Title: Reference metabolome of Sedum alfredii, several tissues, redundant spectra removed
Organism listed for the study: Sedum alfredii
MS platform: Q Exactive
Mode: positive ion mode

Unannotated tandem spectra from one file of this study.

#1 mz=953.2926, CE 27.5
69.034 (29)
81.034 (47)
85.029 (41)
107.086 (25)
109.029 (34)
121.101 (27)
127.039 (47)
151.039 (24)
153.018 (30)
163.112 (48)
191.107 (39)
209.117 (27)
227.128 (52)
274.047 (24)
285.040 (24)
302.042 (99)
317.066 (1000)
359.076 (25)

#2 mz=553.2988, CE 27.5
55.055 (19)
67.055 (29)
69.034 (11)
69.071 (18)
70.066 (15)
79.055 (20)
81.070 (17)
84.082 (11)
86.097 (14)
91.040 (11)
91.055 (13)
93.070 (25)
95.086 (24)
109.102 (21)
121.065 (13)
121.101 (14)
133.101 (11)
553.298 (1000)

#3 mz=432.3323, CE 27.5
55.055 (435)
67.055 (699)
69.071 (400)
70.066 (626)
79.055 (490)
81.071 (830)
84.081 (419)
85.029 (549)
91.055 (770)
93.071 (740)
95.086 (555)
105.070 (1000)
107.086 (376)
119.086 (727)
120.081 (410)
121.101 (369)
133.102 (431)
269.176 (967)

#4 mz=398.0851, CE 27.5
51.019 (23)
57.020 (28)
70.066 (38)
98.976 (47)
110.071 (30)
112.896 (56)
120.012 (29)
121.065 (50)
180.088 (29)
193.785 (25)
219.018 (54)
237.030 (34)
398.085 (1000)

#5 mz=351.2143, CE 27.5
55.055 (8)
67.055 (13)
69.071 (6)
79.055 (12)
81.071 (14)
91.055 (9)
93.071 (13)
95.050 (8)
95.086 (10)
105.070 (11)
107.086 (8)
119.086 (9)
121.101 (7)
133.102 (6)
145.101 (6)
147.117 (6)
333.200 (6)
351.215 (1000)

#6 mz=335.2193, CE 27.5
55.055 (10)
67.055 (19)
69.070 (7)
79.055 (11)
81.071 (17)
91.055 (14)
93.070 (15)
95.086 (13)
100.112 (6)
105.070 (9)
107.086 (6)
119.085 (10)
121.101 (9)
131.086 (6)
233.080 (7)
317.211 (7)
317.247 (7)
335.219 (1000)

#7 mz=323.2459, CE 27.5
67.055 (12)
84.081 (126)
126.128 (90)
144.138 (1000)

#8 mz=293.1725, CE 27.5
55.055 (5)
67.055 (7)
69.071 (9)
79.055 (8)
81.071 (19)
91.055 (7)
93.070 (10)
95.086 (12)
97.065 (5)
105.070 (7)
107.086 (7)
109.102 (7)
121.101 (5)
135.117 (5)
136.076 (5)
293.172 (1000)

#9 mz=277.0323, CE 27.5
112.896 (237)
161.030 (83)
264.708 (78)
277.032 (1000)

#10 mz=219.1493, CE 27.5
177.102 (20)
178.110 (7)
219.150 (1000)

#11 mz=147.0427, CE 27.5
65.039 (112)
91.055 (812)
119.049 (1000)
147.044 (588)
